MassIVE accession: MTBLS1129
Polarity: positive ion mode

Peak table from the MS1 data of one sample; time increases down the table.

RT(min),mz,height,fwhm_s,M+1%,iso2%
0.38,465.050,1.3e4,1,-,-
0.38,428.098,9.3e3,2,-,-
0.38,298.050,7.7e3,2,-,-
0.38,471.060,7.6e3,2,-,-
0.38,429.095,5.6e3,2,-,-
0.38,487.032,5.4e3,1,-,-
0.38,292.102,5.0e3,2,-,-
0.38,138.052,4.8e3,2,-,-
0.38,264.118,4.6e3,3,-,-
0.38,354.971,3.9e3,3,-,-
0.38,493.041,2.7e3,3,-,-
0.38,154.055,2.6e3,2,-,-
0.38,509.011,2.5e3,2,-,-
0.38,689.216,1.5e4,2,25,-
0.38,244.078,5.9e3,3,-,-
0.38,329.193,4.8e3,2,-,-
0.38,233.024,3.5e3,2,-,-
0.38,317.193,3.4e3,1,-,-
0.38,629.365,2.9e3,2,-,-
0.38,403.086,2.7e3,2,-,-
0.38,308.092,2.7e3,3,-,-
0.38,174.111,2.6e3,4,-,-
0.38,335.096,2.6e3,2,-,-
0.39,345.212,1.1e4,1,-,-
0.39,851.270,8.1e3,2,38,-
0.39,348.070,7.3e3,3,-,-
0.39,360.224,7.0e3,2,-,-
0.39,314.084,6.1e3,2,-,-
0.39,358.701,5.0e3,2,-,-
0.39,383.163,4.4e3,2,-,-
0.39,705.187,4.0e3,1,-,-
0.39,375.221,3.9e3,1,-,-
0.39,343.207,3.2e3,1,-,-
0.39,373.220,3.2e3,1,-,-
0.39,177.005,2.6e3,4,-,-
0.39,416.219,2.6e3,2,-,-
0.39,461.272,2.5e3,2,-,-
0.40,324.057,1.1e4,1,-,-
0.40,299.085,7.7e3,2,-,-
0.40,125.069,6.0e3,2,-,-
0.40,327.065,5.3e3,2,-,-
0.40,362.013,5.2e3,2,-,-
0.40,188.127,5.1e3,2,-,-
0.40,368.024,4.1e3,2,-,-
0.40,189.123,3.6e3,2,-,-
0.40,261.031,3.2e3,3,-,-
0.40,101.058,3.0e3,1,-,-
0.40,484.119,2.7e3,1,-,-
0.40,142.121,2.6e3,1,-,-
0.40,428.288,2.6e3,2,-,-
0.40,166.082,2.4e3,2,-,-
0.40,176.123,6.1e3,2,11,-
0.40,192.159,4.6e3,2,-,-
0.40,186.111,3.9e3,3,-,-
0.40,182.055,2.6e3,2,-,-
0.41,192.030,4.2e3,2,-,-
0.41,207.986,3.1e3,10,-,-
0.42,131.928,5.4e3,10,-,-
0.42,281.017,2.9e3,2,-,-
0.42,316.991,5.8e3,6,-,-
0.42,147.111,3.7e3,7,-,-
0.42,174.951,2.8e3,7,-,-
0.43,130.524,5.2e3,8,-,-
0.43,316.995,6.1e3,5,-,-
0.43,161.978,6.1e3,9,-,-
0.43,204.998,3.7e3,5,-,-
0.44,193.928,6.5e3,8,-,-
0.44,172.956,5.4e3,4,-,-
0.44,223.962,3.5e3,4,-,-
0.44,229.149,2.9e3,4,-,-
0.44,218.148,8.2e3,3,-,-
0.44,139.530,4.7e3,8,-,-
0.44,298.045,4.3e3,2,-,-
0.44,185.113,4.3e3,6,-,-
0.45,179.988,2.9e3,9,-,-
0.45,233.915,2.8e3,5,-,-
0.45,218.151,7.8e3,22,-,-
0.45,169.034,6.7e3,4,-,-
0.46,195.967,1.4e4,9,-,-
0.47,218.980,9.8e3,3,-,-
0.47,172.973,5.0e3,2,-,-
0.47,270.952,4.4e3,5,-,-
0.48,182.984,3.4e3,7,-,-
0.48,112.976,3.4e3,6,-,-
0.49,255.942,2.9e3,5,-,-
0.49,261.904,2.6e3,3,-,-
0.49,307.912,2.5e3,7,-,-
0.50,156.040,5.7e3,10,10,-
0.50,172.956,4.2e3,3,-,-
0.50,165.044,3.9e3,7,-,-
0.50,111.007,3.1e3,7,-,-
0.50,126.987,2.8e3,7,-,-
0.50,261.057,2.5e3,2,-,-
0.51,123.040,4.3e3,4,-,-
0.51,144.997,2.6e3,3,-,-
0.51,96.959,2.5e3,7,-,-
0.51,187.054,2.4e3,4,-,-
0.52,160.985,4.7e3,5,-,-
0.52,112.005,4.0e3,6,-,-
0.52,192.029,3.2e3,3,-,-
0.52,77.037,1.5e4,2,-,-
0.52,88.021,1.5e4,2,-,-
0.52,100.110,1.1e4,1,-,-
0.52,151.033,8.5e3,5,-,-
0.52,229.140,2.8e3,2,-,-
0.52,345.208,2.7e3,1,-,-
0.53,160.132,7.8e3,2,10,-
0.53,125.070,7.0e3,2,-,-
0.53,152.056,4.6e3,2,-,-
0.53,278.102,2.4e3,2,-,-
0.53,196.985,8.7e3,3,-,-
0.53,202.037,8.7e3,2,-,-
0.53,434.118,4.2e3,3,-,-
0.54,189.123,8.1e3,2,-,-
0.54,315.185,5.8e3,2,36,-
0.54,267.059,3.4e3,1,-,-
0.54,324.058,1.4e4,2,-,-
0.54,346.036,9.0e3,2,-,-
0.54,186.113,8.2e3,1,-,-
0.54,327.064,7.4e3,2,12,-
0.54,515.144,6.6e3,2,42,-
0.54,130.086,5.8e3,2,-,-
0.54,368.991,4.2e3,1,-,-
0.54,421.046,2.6e3,2,-,-
0.54,596.673,2.4e3,2,-,-
0.55,192.158,4.5e3,2,-,-
0.55,387.043,4.0e3,2,-,-
0.55,358.704,3.1e3,2,-,-
0.55,304.956,3.0e3,2,-,-
0.55,252.988,1.5e4,2,-,-
0.55,136.024,1.5e4,2,-,-
0.55,309.052,1.3e4,2,-,-
0.55,119.018,8.9e3,2,-,-
0.55,315.024,8.5e3,2,-,-
0.55,375.008,7.0e3,2,-,-
0.55,173.011,6.8e3,2,-,-
0.55,154.035,6.5e3,2,-,-
0.55,318.999,5.8e3,2,-,-
0.55,260.043,4.4e3,2,-,-
0.55,249.046,4.2e3,5,-,-
0.55,353.013,4.1e3,2,-,-
0.55,180.542,3.8e3,3,-,-
0.55,211.037,3.7e3,2,-,-
0.55,174.003,3.7e3,2,-,-
0.55,146.996,3.5e3,3,-,-
0.55,432.929,3.0e3,3,-,-
0.55,294.013,2.9e3,2,-,-
0.55,212.998,2.6e3,2,-,-
0.55,293.072,2.4e3,2,-,-
0.56,309.048,1.2e4,3,-,-
0.56,424.989,7.5e3,2,-,-
0.56,393.001,6.3e3,3,-,-
0.56,343.018,6.1e3,2,-,-
0.56,158.504,6.0e3,3,-,-
0.56,139.017,5.7e3,7,-,-
0.56,191.981,5.5e3,3,-,-
0.56,206.031,5.3e3,2,-,-
0.56,183.007,5.0e3,2,-,-
0.56,270.999,3.9e3,2,-,-
0.56,144.102,3.0e3,3,-,-
0.56,332.994,2.5e3,2,-,-
0.56,167.509,5.2e3,3,-,-
0.56,244.968,4.2e3,2,-,-
0.56,377.023,3.9e3,2,-,-
0.56,145.048,3.7e3,2,-,-
0.56,172.043,3.0e3,2,-,-
0.57,302.970,9.6e3,3,-,-
0.57,148.042,9.4e3,2,-,-
0.57,320.979,3.4e3,3,-,-
0.57,354.941,3.2e3,3,-,-
0.57,96.044,4.2e3,2,-,-
0.58,135.028,3.3e3,2,-,-
0.59,324.049,6.5e3,2,-,-
0.59,87.026,2.4e3,2,-,-
0.59,258.943,5.7e3,3,-,-
0.59,394.983,2.6e3,3,-,-
0.60,272.963,1.3e4,2,-,-
0.60,295.064,1.2e4,3,14,-
0.60,408.998,6.9e3,2,-,-
0.60,311.032,6.6e3,2,-,-
0.60,236.970,6.6e3,2,-,-
0.60,239.006,5.1e3,4,-,-
0.60,206.022,4.0e3,2,-,-
0.60,88.000,3.6e3,3,-,-
0.60,255.997,3.5e3,2,-,-
0.60,205.021,1.5e4,3,-,-
0.60,357.036,9.7e3,2,-,-
0.60,374.025,9.5e3,2,-,-
0.60,117.519,8.4e3,3,-,-
0.60,108.513,6.2e3,3,-,-
0.60,120.019,5.6e3,3,-,-
0.60,94.039,3.0e3,3,-,-
0.60,126.524,2.5e3,3,-,-
0.61,350.955,3.0e3,3,-,-
0.62,169.041,4.4e3,6,-,-
0.63,241.979,2.9e3,4,-,-
0.63,286.691,2.6e3,3,-,-
0.64,273.951,4.9e3,3,-,-
0.64,255.945,3.9e3,3,-,-
0.64,208.944,2.6e3,3,-,-
0.64,229.155,7.8e3,3,-,-
0.64,203.047,4.6e3,3,-,-
0.64,255.942,4.0e3,3,-,-
0.65,185.114,3.6e3,2,-,-
0.65,290.018,3.4e3,2,-,-
0.65,145.002,2.5e3,4,-,-
0.65,136.507,2.4e3,3,-,-
0.65,282.122,6.5e3,3,-,-
0.66,182.984,3.8e3,14,-,-
0.66,150.076,2.4e3,3,-,-
0.67,405.209,8.0e3,3,23,-
0.67,334.112,2.7e3,5,-,-
0.67,428.288,2.6e3,3,30,-
0.68,154.040,1.3e4,3,-,-
0.68,255.006,5.7e3,7,-,-
0.68,167.997,5.2e3,3,-,-
0.68,250.025,5.1e3,3,-,-
0.68,158.154,4.8e3,4,-,-
0.68,290.024,2.9e3,2,-,-
0.68,296.027,2.7e3,3,-,-
0.68,116.511,2.5e3,3,-,-
0.68,84.044,4.3e3,4,-,-
0.68,209.022,4.1e3,2,-,-
0.68,221.014,3.8e3,3,-,-
0.68,229.973,3.5e3,4,-,-
0.68,125.516,3.4e3,4,-,-
0.68,320.034,3.3e3,2,-,-
0.68,257.063,3.3e3,3,-,-
0.68,241.153,3.2e3,5,-,-
0.68,288.958,3.1e3,2,-,-
0.68,91.018,2.9e3,3,-,-
0.68,320.944,2.8e3,5,-,-
0.68,121.990,2.7e3,3,-,-
0.68,239.050,2.7e3,3,-,-
0.68,202.517,2.5e3,6,-,-
0.68,247.044,2.5e3,4,-,-
0.68,297.037,2.5e3,2,-,-
0.69,232.013,8.8e3,4,-,-
0.69,273.038,7.1e3,3,-,-
0.69,257.059,3.1e3,4,-,-
0.70,198.025,3.6e3,4,-,-
0.72,265.023,2.7e3,3,-,-
0.73,112.978,3.9e3,11,-,-
0.73,96.960,3.2e3,107,-,-
0.74,261.901,2.7e3,3,-,-
0.74,146.976,2.7e3,5,-,-
0.75,231.907,3.5e3,10,-,-
0.75,307.908,2.9e3,18,-,-
0.75,185.023,4.4e3,12,-,-
0.76,273.955,8.5e3,3,-,-
0.76,290.945,4.8e3,13,-,-
0.76,241.976,3.2e3,2,-,-
0.76,236.999,4.6e3,3,-,-
0.76,279.910,2.9e3,24,-,-
0.76,325.918,2.7e3,18,-,-
0.76,239.966,2.5e3,5,-,-
0.77,357.079,2.6e3,9,-,-
0.78,273.951,7.9e3,2,-,-
0.78,272.936,3.4e3,6,-,-
0.78,266.885,2.7e3,2,-,-
0.78,118.122,6.1e3,15,-,-
0.78,232.927,3.8e3,9,-,-
0.78,145.003,2.9e3,5,-,-
0.78,167.549,2.6e3,25,-,-
0.79,255.945,5.1e3,2,-,-
0.79,218.977,4.5e3,6,-,-
0.79,130.016,3.3e3,12,-,-
0.79,202.013,2.5e3,11,-,-
0.79,257.975,4.5e3,13,-,-
0.79,126.990,3.9e3,15,-,-
0.79,188.037,2.5e3,7,-,-
0.80,206.048,1.6e4,6,8,-
0.81,279.089,5.8e3,5,-,-
0.81,151.034,4.7e3,15,-,-
0.81,291.988,2.7e3,8,-,-
0.81,402.014,2.5e3,8,-,-
0.82,380.992,4.9e3,6,-,-
0.82,222.516,2.6e3,3,-,-
0.83,181.025,6.6e3,4,-,-
0.83,364.065,6.2e3,8,-,-
0.83,412.982,4.1e3,6,-,-
0.83,180.541,3.5e3,5,-,-
0.83,255.010,2.7e3,2,-,-
0.83,203.007,1.3e4,4,-,-
0.83,313.051,1.0e4,6,22,20
0.83,196.986,5.2e3,6,-,-
0.83,213.511,2.8e3,5,-,-
0.83,216.089,2.7e3,3,-,-
0.84,162.529,1.1e4,6,14,-
0.84,346.019,7.6e3,5,-,-
0.84,192.009,6.0e3,6,-,-
0.84,347.039,6.0e3,6,-,-
0.84,264.051,5.3e3,3,18,-
0.84,405.055,2.6e3,5,-,-
0.84,216.086,2.6e3,4,-,-
0.84,210.017,4.8e3,6,-,-
0.85,464.097,5.8e3,3,-,-
0.85,156.979,2.5e3,3,-,-
0.85,251.084,2.5e3,6,-,-
0.86,283.024,8.9e3,3,-,-
0.86,204.062,7.0e3,4,-,-
0.86,121.064,6.1e3,4,-,-
0.86,118.064,6.6e3,1,-,-
0.86,349.986,3.9e3,3,-,-
0.86,301.074,3.7e3,8,24,-
0.87,220.026,6.2e3,3,-,-
0.87,401.101,3.8e3,3,-,-
0.87,232.930,3.5e3,5,-,-
0.87,317.996,6.0e3,4,-,-
0.88,218.151,6.7e3,5,-,-
0.88,257.979,3.4e3,3,-,-
0.89,218.148,7.0e3,3,-,-
0.89,236.995,3.5e3,7,-,-
0.89,139.018,5.1e3,22,-,-
0.90,344.057,7.4e3,5,-,-
0.90,360.024,5.2e3,6,-,-
0.90,189.521,5.0e3,6,-,-
0.90,180.516,4.7e3,6,-,-
0.90,304.064,2.7e3,5,-,-
0.91,173.029,1.3e4,3,17,-
0.91,247.048,1.0e4,3,-,-
0.91,202.038,6.5e3,3,-,-
0.91,331.001,5.7e3,3,-,-
0.91,205.996,5.3e3,3,-,-
0.91,382.966,2.6e3,3,-,-
0.91,124.990,2.5e3,3,-,-
0.92,203.030,7.1e3,3,-,-
0.92,322.076,6.6e3,5,-,-
0.92,240.972,6.3e3,4,-,-
0.92,190.015,3.6e3,3,-,-
0.92,207.019,3.4e3,3,-,-
0.92,256.980,2.8e3,2,-,-
0.92,464.070,2.8e3,3,24,-
0.92,389.042,2.5e3,2,-,-
0.92,86.096,1.5e4,3,8,-
0.92,272.960,9.6e3,4,-,-
0.92,331.998,2.5e3,3,-,-
0.93,205.063,7.0e3,4,-,-
0.93,233.046,2.8e3,3,-,-
0.93,300.008,2.8e3,3,-,-
0.94,248.149,9.6e3,7,-,-
0.94,255.010,2.9e3,6,-,-
0.96,195.961,4.7e3,4,-,-
0.96,307.905,2.7e3,4,-,-
0.96,273.955,9.3e3,12,-,-
0.96,129.979,3.5e3,3,-,-
0.96,185.557,2.4e3,3,-,-
0.97,257.979,4.8e3,3,-,-
0.97,241.979,3.3e3,5,-,-
0.97,236.995,3.5e3,5,-,-
1.00,347.147,8.2e3,3,21,-
1.00,301.143,8.7e3,3,-,-
1.00,300.004,6.8e3,2,-,-
1.00,319.153,6.7e3,3,-,-
1.00,432.238,6.4e3,2,19,-
1.00,275.090,6.3e3,4,-,-
1.00,399.113,5.0e3,3,15,-
1.00,470.185,4.7e3,3,24,-
1.00,364.136,3.5e3,2,-,-
1.00,232.026,3.4e3,3,-,-
1.00,359.042,3.3e3,4,-,-
1.00,229.087,3.2e3,3,-,-
1.00,327.055,3.1e3,4,-,-
1.00,360.179,2.8e3,3,-,-
1.00,251.055,2.6e3,4,-,-
1.01,234.065,6.7e3,3,-,-
1.01,200.076,5.0e3,4,-,-
1.01,318.016,3.5e3,4,-,-
1.01,292.083,3.0e3,2,-,-
1.01,403.103,2.8e3,4,-,-
1.02,88.021,1.4e4,2,-,-
1.02,136.075,1.3e4,1,-,-
1.02,91.053,1.1e4,3,-,-
1.02,350.832,1.1e4,2,-,-
1.02,280.094,9.9e3,2,-,-
1.02,216.948,4.2e3,2,-,-
1.02,201.080,2.8e3,3,-,-
1.03,272.933,3.7e3,3,-,-
1.05,307.083,9.5e3,6,30,-
1.05,326.057,3.8e3,5,34,-
1.05,279.910,3.2e3,6,-,-
1.06,325.917,2.8e3,8,-,-
1.06,230.889,2.4e3,4,-,-
1.06,266.878,2.4e3,5,-,-
1.07,255.006,3.0e3,5,-,-
1.08,218.977,4.4e3,5,-,-
1.08,241.979,3.3e3,2,-,-
1.10,189.007,1.3e4,3,11,-
1.11,197.170,6.8e3,3,-,-
1.11,185.023,4.9e3,15,-,-
1.11,216.086,3.2e3,4,-,-
1.12,130.015,3.6e3,3,-,-
1.13,126.990,4.3e3,39,-,-
1.14,159.968,9.6e3,76,-,-
1.14,257.975,6.0e3,14,-,-
1.14,255.010,3.8e3,12,-,-
1.14,271.154,3.8e3,5,-,-
1.15,311.124,3.0e3,5,18,-
1.16,111.009,4.9e3,78,-,-
1.16,173.932,2.4e3,3,-,-
